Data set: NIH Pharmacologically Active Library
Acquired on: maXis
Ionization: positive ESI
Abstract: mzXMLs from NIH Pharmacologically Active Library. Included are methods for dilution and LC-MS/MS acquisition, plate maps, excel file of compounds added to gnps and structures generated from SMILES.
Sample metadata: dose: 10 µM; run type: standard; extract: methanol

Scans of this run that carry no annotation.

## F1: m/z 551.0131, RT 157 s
<peaks>
115.9672;999
121.9487;494
133.9653;236
139.9957;326
166.9407;393
176.9931;404
222.9203;449
246.9198;404
247.1232;281
259.0560;382
309.8529;213
321.9341;483
326.8289;247
345.9473;303
391.8581;292
462.0002;146
521.8794;348
</peaks>

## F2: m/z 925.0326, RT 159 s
<peaks>
247.9289;22
250.9140;31
321.9330;55
341.9349;33
431.9561;25
433.9397;33
453.9503;44
454.9417;32
545.9631;29
565.9609;55
566.9656;37
657.9748;39
677.9730;102
678.9922;23
789.9944;136
790.9904;39
922.0087;999
923.0173;359
</peaks>

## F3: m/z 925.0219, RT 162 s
<peaks>
229.9266;40
250.9141;27
319.9416;30
321.9313;53
411.9309;38
433.9486;50
451.9588;34
452.9362;24
453.9448;27
565.9609;40
657.9636;25
677.9767;117
678.9782;35
789.9935;164
792.0279;24
922.0110;999
923.0150;380
925.0282;31
</peaks>

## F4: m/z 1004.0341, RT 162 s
<peaks>
154.0885;221
304.8914;315
307.9677;294
321.9220;442
451.9473;389
472.9391;305
544.4846;473
573.6968;231
717.9268;294
734.7261;463
790.0051;294
938.3052;294
943.9603;810
944.0160;999
944.9899;368
945.9536;305
949.9305;379
989.9703;358
</peaks>

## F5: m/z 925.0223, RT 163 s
<peaks>
229.9243;29
247.9344;33
258.9655;27
321.9247;38
339.9492;32
341.9386;26
342.9447;25
431.9501;36
453.9465;36
454.9351;34
565.9648;81
677.9804;125
678.9886;43
789.9938;135
790.9949;48
792.0043;23
922.0116;999
923.0123;350
</peaks>

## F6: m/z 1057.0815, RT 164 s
<peaks>
136.0792;182
152.9517;264
210.9180;194
505.8325;247
538.0114;135
630.9019;200
641.3529;165
678.0270;194
757.0765;188
846.9412;153
889.9708;241
893.9831;165
904.9540;153
943.9937;999
944.0934;270
944.9788;141
1039.9817;159
1050.0248;147
</peaks>

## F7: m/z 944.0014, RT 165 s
<peaks>
172.0582;222
206.0643;227
270.9951;206
349.2686;185
386.4677;185
395.9903;185
402.8197;190
436.3155;243
439.7728;190
442.9883;233
450.7633;238
463.7605;185
498.9626;238
499.0027;211
545.9717;201
739.7192;333
898.6906;211
943.9903;999
</peaks>

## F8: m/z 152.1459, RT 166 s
<peaks>
135.1187;999
137.0491;644
</peaks>

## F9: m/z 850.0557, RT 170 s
<peaks>
175.9832;313
194.9724;330
245.9296;364
337.9575;313
368.9811;322
379.0268;364
452.9335;390
487.7650;339
543.9412;313
564.9635;347
593.1124;415
603.5059;372
639.8013;432
693.9778;305
695.0005;313
807.9962;999
808.9988;406
809.9827;364
</peaks>

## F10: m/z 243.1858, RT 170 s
<peaks>
63.0345;57
93.0698;258
99.0419;350
102.0917;999
103.0874;281
121.1008;195
123.1162;551
124.1055;98
124.1233;321
128.1173;310
134.9786;230
136.9768;218
145.0542;207
157.0574;212
184.1755;184
194.9363;184
202.8768;281
231.0824;195
</peaks>

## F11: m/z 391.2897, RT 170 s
<peaks>
102.0915;289
108.9332;218
109.0641;306
115.0085;257
149.0230;999
150.0341;240
156.9477;191
158.9663;142
175.9251;257
213.0884;229
223.1493;169
227.0730;218
229.0236;279
234.8553;180
249.0041;197
274.8848;191
</peaks>

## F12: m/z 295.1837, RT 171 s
<peaks>
68.9538;247
134.0938;326
142.0630;522
143.0726;548
154.0637;280
156.0489;309
158.0517;230
166.1266;230
167.0760;435
168.0813;289
172.0770;385
182.0974;289
184.0761;393
193.0913;247
195.0920;368
206.0979;313
277.1695;522
295.1808;999
</peaks>

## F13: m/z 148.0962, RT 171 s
<peaks>
96.0756;44
103.0591;405
107.0511;157
113.8779;80
115.0619;98
125.0697;95
128.0430;59
129.0597;121
130.0653;999
131.0034;74
131.0786;189
132.0785;106
136.1078;118
143.0772;106
144.0786;148
</peaks>

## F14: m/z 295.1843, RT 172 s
<peaks>
120.0878;354
128.0505;798
130.0633;814
142.0657;671
154.0669;397
155.0752;460
156.0808;851
159.0631;439
166.0737;418
168.0796;999
169.0851;539
171.1066;323
181.0788;539
184.0800;439
194.0949;397
195.0882;360
206.0933;386
277.1682;820
</peaks>

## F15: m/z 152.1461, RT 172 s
<peaks>
44.9139;434
91.0453;377
105.0691;311
107.0696;303
107.0860;434
110.0098;262
135.1146;999
135.1474;360
</peaks>

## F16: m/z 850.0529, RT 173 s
<peaks>
135.0063;181
273.2966;202
326.8867;186
350.9667;228
451.9514;300
461.0043;166
511.7178;166
529.7339;186
583.9676;191
652.0066;176
655.9969;254
666.1083;186
675.9659;171
688.1129;212
808.0116;999
809.0109;476
810.0224;248
842.3715;259
</peaks>

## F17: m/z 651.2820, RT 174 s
<peaks>
238.0686;174
248.9913;174
256.2032;210
275.1651;178
277.1748;186
323.0332;206
339.0906;178
341.1235;166
355.0844;239
357.1045;999
359.1029;586
368.1823;198
371.0789;166
375.1096;550
376.1156;360
377.1133;360
480.4604;283
651.2734;267
</peaks>

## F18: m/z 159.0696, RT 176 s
<peaks>
72.0350;192
76.9698;176
82.9848;93
115.0533;84
128.0529;192
129.8373;87
130.0653;999
130.1028;152
131.0853;130
142.0685;121
156.0761;80
</peaks>

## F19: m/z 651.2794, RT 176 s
<peaks>
172.0842;186
200.0487;194
220.0501;235
238.0226;216
275.1553;313
295.1812;231
339.0903;444
341.0886;283
357.1013;854
358.1034;317
359.1009;611
360.1065;485
375.1139;999
376.1187;239
377.1099;272
378.1193;246
491.8303;201
651.2775;339
</peaks>

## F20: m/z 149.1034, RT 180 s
<peaks>
45.9414;86
76.9751;51
94.0651;66
103.0553;159
104.0575;50
106.0690;60
106.1305;68
108.0801;81
110.0946;66
116.0545;80
118.0657;54
128.0485;75
129.0593;147
130.0659;999
131.0707;84
132.0144;62
132.0842;57
135.1175;131
</peaks>

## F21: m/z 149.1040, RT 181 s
<peaks>
94.0706;13
102.0479;23
103.0550;90
104.0578;15
105.0582;18
110.0978;64
111.1021;13
115.0557;47
118.0377;14
128.0508;55
129.0574;43
130.0660;999
131.0682;70
132.0781;21
133.0513;28
142.0681;19
143.0748;16
146.0578;22
</peaks>

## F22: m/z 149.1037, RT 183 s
<peaks>
80.1039;144
91.8679;115
108.9269;158
110.0963;126
115.0533;129
116.0781;119
117.0580;237
118.0744;169
126.9687;126
128.0475;129
129.0589;295
129.1737;208
129.8555;108
130.0655;999
131.0690;155
132.9353;119
144.0826;158
146.0651;111
</peaks>

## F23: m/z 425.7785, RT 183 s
<peaks>
83.9868;464
123.1164;999
124.1210;392
124.9406;366
143.0935;928
145.0494;428
166.1624;357
169.0896;464
184.1324;865
202.1125;589
203.1140;384
228.1194;330
245.1467;642
245.1685;419
277.0039;375
285.1772;624
324.2220;339
341.1775;410
</peaks>

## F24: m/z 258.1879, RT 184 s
<peaks>
115.0568;789
131.0808;473
133.0693;747
144.0611;999
145.0664;473
145.0990;862
155.0633;473
159.0835;852
168.0173;810
172.0815;641
173.0992;799
174.1082;589
175.1148;904
202.1248;820
203.8644;442
216.1418;473
250.1831;536
258.1876;704
</peaks>

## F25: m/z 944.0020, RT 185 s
<peaks>
129.0516;740
142.9453;689
244.0355;913
416.0118;827
442.2051;706
459.2154;740
480.9669;827
498.4946;999
498.9980;655
564.8073;689
613.7136;706
648.8188;637
655.8745;620
657.9149;655
727.7024;637
809.5691;655
901.9957;723
927.3752;792
</peaks>

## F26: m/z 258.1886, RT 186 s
<peaks>
107.0521;154
123.1230;196
133.0609;235
134.0621;180
141.0740;177
144.0601;440
145.0628;228
145.1040;193
153.0698;151
158.0721;257
159.0835;421
160.0798;151
160.7958;148
173.0942;649
175.1140;247
194.9557;145
216.1368;157
258.1870;999
</peaks>

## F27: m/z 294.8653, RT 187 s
<peaks>
70.9731;270
76.9943;276
94.0671;341
99.0450;264
102.0921;999
118.9954;259
123.1214;546
141.0646;229
143.0950;264
145.0504;535
146.0531;247
159.0650;259
193.1343;288
202.0584;276
202.1100;288
205.1054;241
216.1236;235
277.1498;306
</peaks>

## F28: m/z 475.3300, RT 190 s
<peaks>
153.0623;200
202.1035;168
236.9338;158
248.8375;26
262.0082;179
302.1414;179
302.8753;184
312.8942;179
312.9223;163
320.8833;168
363.7315;105
442.8622;163
475.3239;999
</peaks>

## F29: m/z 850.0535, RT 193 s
<peaks>
299.9073;158
319.9250;150
357.9547;135
362.8363;146
364.8750;146
388.9991;173
394.8541;188
428.8847;176
471.9778;180
524.9438;135
544.9393;150
563.9750;176
564.0458;161
695.9944;192
731.9282;176
807.9995;999
809.0284;240
850.0480;188
</peaks>

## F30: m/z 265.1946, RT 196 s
<peaks>
92.0536;203
95.0909;210
105.0568;154
109.0703;169
115.9238;207
120.0484;184
121.0514;195
145.0541;169
150.1291;146
163.8869;135
176.1069;999
177.1107;225
180.0832;199
198.9217;150
220.1348;135
226.0723;180
248.1598;154
251.0968;150
</peaks>

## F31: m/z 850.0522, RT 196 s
<peaks>
120.9836;270
320.9047;387
346.9845;306
352.9379;416
372.3144;262
411.9515;255
414.2881;343
442.0207;299
471.9436;284
480.6742;270
488.9874;262
511.8390;262
544.9764;277
650.7007;270
675.9793;598
741.4409;270
808.0007;999
809.0099;649
</peaks>

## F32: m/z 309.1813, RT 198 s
<peaks>
99.0458;341
102.0935;349
120.0606;611
121.0602;270
122.0623;817
123.1207;309
127.0382;317
145.0505;571
165.0533;468
202.1053;999
216.1287;293
227.0519;333
227.1088;341
229.0746;309
230.9370;396
235.1144;349
256.9109;301
261.1905;317
</peaks>

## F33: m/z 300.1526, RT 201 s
<peaks>
94.0612;257
122.0520;419
132.0830;297
145.0493;263
170.0848;338
183.0842;304
209.0917;297
218.0735;344
221.0905;250
231.0973;263
239.0923;277
259.0847;283
270.1043;297
283.1121;324
284.1184;466
285.1144;257
286.1273;297
300.1485;999
</peaks>

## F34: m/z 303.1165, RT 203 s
<peaks>
115.1365;217
145.0445;209
166.0854;197
177.8732;260
188.9528;252
198.9806;228
224.1134;197
232.0992;484
233.0789;318
246.1146;325
259.0851;201
260.0970;612
261.0989;337
275.1114;546
276.1234;345
285.1170;205
301.1541;306
303.1136;999
</peaks>

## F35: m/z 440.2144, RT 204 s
<peaks>
108.0562;287
121.0636;999
122.0665;352
137.1281;279
167.0795;352
170.0984;418
200.7899;246
220.9545;287
274.8813;311
290.2019;295
295.1998;369
303.0970;303
315.9893;377
333.1523;279
333.1743;696
334.1570;426
335.1604;287
423.2277;279
</peaks>

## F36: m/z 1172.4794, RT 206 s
<peaks>
154.9444;96
156.9426;75
245.1996;77
322.1788;109
339.8075;82
354.9637;84
369.4207;75
384.1505;90
385.2437;77
405.9731;96
406.0213;73
406.1484;999
407.1485;556
409.1433;75
409.7756;77
566.7480;111
767.6433;84
1115.6263;77
</peaks>

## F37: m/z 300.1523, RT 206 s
<peaks>
145.0450;164
152.0750;134
157.0872;134
165.1147;217
168.0740;157
176.1151;157
180.0779;167
200.1165;140
215.0685;154
253.0623;174
259.0848;150
267.0887;187
268.9281;134
269.1109;261
284.1169;788
285.1187;194
286.1230;174
300.1497;999
</peaks>

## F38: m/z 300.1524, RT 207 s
<peaks>
145.0565;119
173.9350;132
192.1039;106
221.9171;103
223.1076;130
235.0047;145
247.1169;127
261.8955;103
268.1089;116
269.1106;441
270.1146;127
273.2405;103
281.1166;137
282.1219;111
282.3258;161
284.1163;637
285.1277;119
300.1483;999
</peaks>

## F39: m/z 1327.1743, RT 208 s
<peaks>
176.0597;217
269.9344;233
289.9342;190
291.1181;266
406.1494;999
407.1610;217
413.2883;223
556.1469;277
749.0258;217
771.1601;239
818.7061;174
830.8349;147
869.6159;320
912.0021;195
950.8194;250
1082.4918;299
1171.1844;157
1210.5167;190
</peaks>

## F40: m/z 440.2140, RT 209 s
<peaks>
88.9724;217
108.0624;271
121.0653;999
122.0682;319
124.1387;355
156.0865;319
169.0870;247
170.0979;313
184.1002;277
196.0728;493
212.0843;379
257.2365;241
329.1502;301
333.1567;740
364.8636;349
379.9455;307
410.8602;223
437.2261;247
</peaks>

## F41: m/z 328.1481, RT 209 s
<peaks>
148.1022;624
155.0584;569
162.8846;541
185.1205;541
230.0608;513
256.9078;694
268.0989;610
269.1215;680
270.1012;527
273.1399;999
279.0215;583
284.1168;638
285.1169;694
300.1506;527
301.0458;874
301.1391;541
312.1049;722
315.1197;749
</peaks>

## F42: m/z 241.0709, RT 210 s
<peaks>
105.0746;170
122.8559;197
130.0652;452
131.0033;122
131.0732;999
132.0716;133
133.1006;156
134.9369;136
139.0342;180
140.0405;180
154.0044;214
166.0405;785
168.0482;153
169.9343;126
173.0960;184
180.0859;133
182.0919;133
185.0555;166
</peaks>

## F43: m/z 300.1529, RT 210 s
<peaks>
92.8913;84
139.1140;78
192.0666;145
196.1022;83
205.0801;78
207.0882;130
216.1644;84
223.1130;193
241.1031;87
268.0867;80
269.1061;222
270.0750;78
270.1190;139
283.1323;109
284.1185;715
285.1212;291
286.1207;112
300.1498;999
</peaks>

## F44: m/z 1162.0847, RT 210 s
<peaks>
127.1190;275
165.9239;224
181.0501;487
237.0717;384
241.0682;999
242.0713;218
262.1629;333
481.6915;403
498.4511;282
628.6988;237
639.1668;160
673.7887;269
866.6485;218
895.6971;237
966.7434;230
974.2891;243
1063.9941;211
1071.2450;218
</peaks>

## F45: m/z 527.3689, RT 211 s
<peaks>
171.0726;764
187.1161;764
200.1095;725
247.1169;862
266.0928;627
268.1714;881
270.1794;881
285.1813;686
310.8591;921
315.1761;745
321.9395;686
328.9480;999
364.2214;646
428.8393;881
445.2774;725
461.1877;745
481.3028;764
485.0126;764
</peaks>

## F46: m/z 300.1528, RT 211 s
<peaks>
196.1029;44
197.1125;32
205.0596;32
210.0919;31
221.0905;30
224.1130;45
256.0153;31
268.1017;105
269.1063;312
270.1135;31
282.1067;59
283.1171;62
284.1186;999
285.1234;376
286.1290;63
286.1611;34
287.1214;33
300.1496;435
</peaks>

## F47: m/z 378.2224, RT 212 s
<peaks>
121.0662;869
122.0718;358
141.0669;445
168.0818;999
170.0921;532
182.0597;337
196.0758;749
202.1091;521
208.0889;337
227.1179;369
244.0976;489
250.0320;500
262.0920;358
276.1168;478
288.8609;358
289.0571;423
331.1174;478
333.1607;869
</peaks>

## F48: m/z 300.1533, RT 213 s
<peaks>
180.0853;34
181.0774;36
182.0837;39
185.9255;27
223.1090;106
224.1113;63
240.0852;27
259.1239;30
263.8218;27
267.0919;34
269.1081;309
270.1084;70
282.1168;39
283.1205;47
284.1195;963
285.1242;432
286.1290;45
300.1491;999
</peaks>

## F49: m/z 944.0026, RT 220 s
<peaks>
221.0551;350
254.0448;299
270.8737;371
384.9899;309
498.5037;628
513.8358;247
515.7820;484
524.7477;216
578.0569;134
612.7277;124
616.0132;309
655.8794;165
656.0476;196
728.7280;474
735.6375;330
745.5980;206
793.5999;494
943.9980;999
</peaks>

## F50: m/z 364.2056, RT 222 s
<peaks>
65.0845;231
121.0651;999
121.0847;246
122.0716;572
123.1213;256
150.0340;291
154.0612;231
159.0666;281
167.0681;261
175.8273;226
184.0767;377
196.0764;412
201.8659;266
204.8801;216
231.9241;221
249.1076;216
298.2208;226
333.1613;422
</peaks>

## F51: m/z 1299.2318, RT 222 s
<peaks>
98.1032;144
195.7818;104
196.0744;108
276.2690;111
306.2514;186
307.1437;186
333.1555;392
334.1555;140
378.2191;999
379.0808;118
379.2192;215
380.2248;124
408.3989;121
492.8238;134
747.7352;108
792.2547;121
905.7558;127
1096.6094;111
</peaks>

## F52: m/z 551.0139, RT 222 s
<peaks>
110.0118;360
115.9580;999
165.9418;504
170.9321;351
172.0946;378
177.1176;315
185.9527;360
188.9309;360
196.0827;342
229.9219;306
239.8623;378
334.1301;324
360.8524;468
400.2032;333
454.8964;351
454.9474;342
455.9540;378
523.9547;297
</peaks>

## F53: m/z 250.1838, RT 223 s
<peaks>
91.0573;407
103.0525;296
105.0720;344
107.0502;588
108.0520;340
115.0555;999
117.0710;914
119.0548;237
119.0884;289
127.0596;270
128.0611;303
129.0720;329
131.0495;995
132.0563;862
133.0960;255
145.0637;792
147.0778;292
157.0610;322
</peaks>

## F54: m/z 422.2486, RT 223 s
<peaks>
107.0861;193
118.9432;172
121.0668;727
122.0663;245
133.0845;169
170.0943;145
189.8869;152
197.0823;158
198.0949;148
199.0986;203
211.0826;152
217.0344;158
272.1953;207
277.9156;217
285.1184;183
287.1350;152
333.1588;999
334.1589;155
</peaks>

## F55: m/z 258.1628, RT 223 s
<peaks>
71.9538;366
93.9223;524
110.0160;466
117.0537;375
120.0419;475
134.8398;391
141.0673;441
144.0778;391
145.0661;375
152.8384;475
154.0674;999
165.9803;425
167.0748;583
168.0793;682
169.0840;624
196.0782;749
206.9364;391
213.0951;508
</peaks>

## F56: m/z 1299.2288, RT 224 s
<peaks>
122.9927;52
199.8548;54
241.1360;99
253.2048;68
285.0747;54
296.2924;64
322.1110;73
333.1572;297
333.2358;60
334.1654;141
334.2029;61
347.0514;54
378.1398;52
378.2145;999
379.2256;267
380.2255;87
400.1784;52
1080.6787;61
</peaks>

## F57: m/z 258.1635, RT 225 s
<peaks>
115.0529;248
116.8987;299
121.0690;299
128.0619;243
141.0704;514
143.0740;237
144.0730;265
152.0552;265
154.0641;412
157.0923;237
167.0689;999
168.0828;367
169.0922;248
169.9240;339
170.0771;293
196.0743;655
213.1029;672
234.9559;288
</peaks>

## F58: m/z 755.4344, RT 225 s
<peaks>
132.9445;253
184.1172;266
241.1226;253
263.0951;291
305.1241;278
308.7993;335
331.2189;310
333.1653;999
334.1586;405
341.0562;297
377.2310;240
378.0780;259
378.2198;961
379.2184;329
384.8885;310
396.8777;240
496.9194;234
583.0924;247
</peaks>

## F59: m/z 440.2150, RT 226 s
<peaks>
103.0519;139
121.0655;999
122.0674;132
135.0812;139
195.0834;168
196.0767;551
197.0725;132
213.1667;156
258.1309;139
273.1145;217
284.1006;161
285.1154;378
301.1009;151
304.1334;166
304.2033;156
316.1334;285
333.1593;375
334.1547;210
</peaks>

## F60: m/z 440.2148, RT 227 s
<peaks>
121.0656;999
135.0822;485
168.0815;435
182.0606;230
196.0762;906
197.0805;326
256.1109;205
272.1058;174
283.0957;206
284.1074;929
285.1133;398
288.1372;278
300.1316;138
301.1156;287
304.1349;579
316.1341;598
317.1345;145
333.1641;172
</peaks>
